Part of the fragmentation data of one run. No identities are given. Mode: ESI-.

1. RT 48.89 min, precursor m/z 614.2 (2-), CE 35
++++ > 50 %: 570.1; 572.8; 596.0; 604.7 | +++ 20–50 %: 464.1; 570.8; 597.1 | ++ 5–20 %: 514.1; 586.9; 616.8

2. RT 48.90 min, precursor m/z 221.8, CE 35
++++ > 50 %: 203.0; 203.8 | ++ 5–20 %: 177.0; 178.0; 221.9 | + ≤ 5 %: 150.2; 185.8; 187.0; 188.0; 192.0

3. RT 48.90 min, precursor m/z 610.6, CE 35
++++ > 50 %: 564.1; 593.0; 602.9 | +++ 20–50 %: 466.1; 525.1; 526.2; 547.2; 566.7; 575.2; 591.9

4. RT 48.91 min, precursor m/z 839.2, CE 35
++++ > 50 %: 478.6; 715.7; 771.2; 803.1; 817.1; 839.1 | +++ 20–50 %: 753.7; 763.2; 793.0; 796.7

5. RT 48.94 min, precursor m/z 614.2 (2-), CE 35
++++ > 50 %: 294.2; 438.3; 455.7; 525.8; 591.3; 596.0; 598.2; 605.9; 1119.4 | +++ 20–50 %: 530.0

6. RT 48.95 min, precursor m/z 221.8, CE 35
++++ > 50 %: 203.1; 203.9 | ++ 5–20 %: 177.8 | + ≤ 5 %: 137.1; 176.2; 186.0; 201.1; 221.7

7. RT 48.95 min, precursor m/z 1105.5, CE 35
++++ > 50 %: 854.2; 1086.2 | +++ 20–50 %: 1024.1; 1033.5

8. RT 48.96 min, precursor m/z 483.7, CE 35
++++ > 50 %: 437.3 | +++ 20–50 %: 335.0; 402.4; 460.1; 465.8 | ++ 5–20 %: 390.8; 396.2; 412.2; 416.0; 483.9

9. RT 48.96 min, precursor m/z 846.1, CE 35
++++ > 50 %: 800.1; 810.2; 827.5; 836.6 | +++ 20–50 %: 779.0; 804.9

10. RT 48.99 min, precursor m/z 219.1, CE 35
++++ > 50 %: 201.0 | + ≤ 5 %: 201.8; 203.0

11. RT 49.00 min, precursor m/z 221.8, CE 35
++++ > 50 %: 203.1 | +++ 20–50 %: 203.9 | ++ 5–20 %: 201.1; 205.1 | + ≤ 5 %: 79.0; 159.1; 166.1; 175.9; 181.0; 221.9

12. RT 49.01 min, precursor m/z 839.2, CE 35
++++ > 50 %: 746.9; 820.9; 838.8 | +++ 20–50 %: 777.7; 792.6; 816.5 | ++ 5–20 %: 743.0; 810.8

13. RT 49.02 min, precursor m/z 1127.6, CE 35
++++ > 50 %: 1107.5; 1109.7 | +++ 20–50 %: 1101.7

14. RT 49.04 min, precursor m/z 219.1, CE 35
++++ > 50 %: 201.1 | + ≤ 5 %: 175.0; 201.8; 203.0

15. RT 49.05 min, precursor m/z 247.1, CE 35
++++ > 50 %: 229.1 | + ≤ 5 %: 183.9; 185.1; 200.9; 202.9

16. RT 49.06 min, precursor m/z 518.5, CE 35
++++ > 50 %: 471.9 | +++ 20–50 %: 437.3; 481.6; 482.3; 500.4; 504.3 | ++ 5–20 %: 455.1; 456.0; 473.6; 475.0

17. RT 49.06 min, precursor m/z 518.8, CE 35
++++ > 50 %: 472.7; 473.5; 474.6; 482.2 | +++ 20–50 %: 330.4; 407.2; 489.4; 496.7; 499.2; 501.1

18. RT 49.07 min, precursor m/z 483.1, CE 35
++++ > 50 %: 436.8 | +++ 20–50 %: 439.1; 447.4; 459.7 | ++ 5–20 %: 237.0; 336.3; 382.0; 446.1; 465.0; 473.3

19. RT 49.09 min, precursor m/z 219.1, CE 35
++++ > 50 %: 201.1 | + ≤ 5 %: 182.9; 201.9; 203.1

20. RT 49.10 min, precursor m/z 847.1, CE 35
++++ > 50 %: 731.3; 826.1; 832.6 | +++ 20–50 %: 460.4; 722.9; 828.5

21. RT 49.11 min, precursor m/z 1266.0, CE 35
++++ > 50 %: 1106.0 | ++ 5–20 %: 564.4; 1005.9; 1247.4; 1265.9

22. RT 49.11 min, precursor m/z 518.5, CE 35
++++ > 50 %: 474.3; 482.3; 500.0 | +++ 20–50 %: 446.1; 447.1; 457.2; 480.8; 483.2; 501.1 | ++ 5–20 %: 309.4

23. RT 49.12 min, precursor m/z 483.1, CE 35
++++ > 50 %: 436.7; 464.5 | +++ 20–50 %: 299.3; 310.1; 377.3; 418.2; 420.1; 421.2; 438.1; 453.6

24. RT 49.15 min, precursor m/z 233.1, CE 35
++++ > 50 %: 215.2 | + ≤ 5 %: 189.1; 205.0; 217.2; 233.2

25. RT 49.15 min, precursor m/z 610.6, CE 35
++++ > 50 %: 522.3; 562.8; 564.3; 592.0; 593.0; 595.7 | +++ 20–50 %: 450.0; 514.2; 543.1; 610.9

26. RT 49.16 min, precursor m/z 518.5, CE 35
++++ > 50 %: 474.1; 482.3; 483.2 | +++ 20–50 %: 396.6; 430.8; 447.0; 450.0; 473.1; 501.2; 507.8

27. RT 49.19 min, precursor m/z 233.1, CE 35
++++ > 50 %: 215.1 | + ≤ 5 %: 164.8; 189.0; 217.3; 233.2

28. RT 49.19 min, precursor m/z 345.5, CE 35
++++ > 50 %: 301.0; 327.1 | +++ 20–50 %: 281.0; 283.3; 299.2; 308.1; 309.2; 310.1; 327.9 | ++ 5–20 %: 302.9

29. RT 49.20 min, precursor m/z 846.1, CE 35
++++ > 50 %: 776.6; 787.9; 820.8 | +++ 20–50 %: 671.2; 710.5; 772.9; 777.9; 814.2; 846.4 | ++ 5–20 %: 824.3

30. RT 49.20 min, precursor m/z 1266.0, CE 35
++++ > 50 %: 1106.1 | +++ 20–50 %: 1232.4 | ++ 5–20 %: 947.3; 1006.1 | + ≤ 5 %: 1197.3

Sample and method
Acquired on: LTQ-FT (Thermo Fisher Scientific)
This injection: blank or medium control
Data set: LC-MS analysis of parsley
Repository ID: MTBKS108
